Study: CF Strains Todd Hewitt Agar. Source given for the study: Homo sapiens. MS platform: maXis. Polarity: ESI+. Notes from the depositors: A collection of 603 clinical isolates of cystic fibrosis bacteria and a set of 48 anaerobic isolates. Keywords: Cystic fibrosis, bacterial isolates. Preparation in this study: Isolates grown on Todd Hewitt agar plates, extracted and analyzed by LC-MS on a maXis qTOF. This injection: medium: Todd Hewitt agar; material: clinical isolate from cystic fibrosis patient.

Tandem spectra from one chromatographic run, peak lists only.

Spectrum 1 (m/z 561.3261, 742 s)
140.154	12
158.963	14
184.886	11
216.923	14
291.988	12
515.310	18
559.380	68
559.515	100
559.574	17
561.325	84

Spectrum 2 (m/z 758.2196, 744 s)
221.082	42
225.045	41
281.048	38
299.060	100
355.068	31
359.024	39
360.026	26
429.088	29
503.105	35
756.491	34

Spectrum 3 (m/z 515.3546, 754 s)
155.083	14
175.033	17
176.067	25
177.046	14
179.179	14
203.091	13
256.258	15
283.262	30
469.312	14
515.354	100

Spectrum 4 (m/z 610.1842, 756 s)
221.085	17
239.100	46
281.053	20
285.009	28
299.062	49
344.975	28
355.072	100
356.075	23
357.065	36
373.089	20

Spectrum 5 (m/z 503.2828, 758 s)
134.024	14
182.888	13
186.989	16
238.951	15
264.038	19
272.976	14
437.188	20
457.283	23
501.340	15
503.280	100

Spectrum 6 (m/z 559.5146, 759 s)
106.970	17
200.954	24
216.916	17
226.949	46
301.216	29
333.213	16
338.002	16
354.869	15
515.315	22
559.510	100

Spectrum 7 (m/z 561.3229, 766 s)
226.947	25
282.290	15
310.307	15
473.010	12
515.272	12
515.317	17
516.317	19
559.380	66
559.516	49
561.327	100

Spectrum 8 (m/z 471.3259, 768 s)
153.097	12
185.901	12
193.814	16
200.161	15
425.277	11
429.275	10
444.356	13
468.524	15
469.382	18
471.328	100

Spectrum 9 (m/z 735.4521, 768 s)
175.131	12
176.063	10
194.088	10
337.196	12
401.004	13
517.024	10
591.524	11
629.366	10
733.487	10
735.448	100

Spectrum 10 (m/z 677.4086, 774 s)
89.062	14
132.988	17
495.269	21
496.274	17
525.358	15
537.393	30
538.395	18
600.141	15
607.389	25
677.403	100

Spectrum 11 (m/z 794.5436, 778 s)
130.159	63
132.102	66
495.262	46
551.327	74
552.329	29
607.389	100
608.397	25
609.402	19
663.453	88
664.454	63

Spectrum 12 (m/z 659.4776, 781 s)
206.136	12
355.000	13
439.207	17
495.263	100
551.325	83
552.343	14
591.492	50
592.493	40
593.503	13
607.386	65
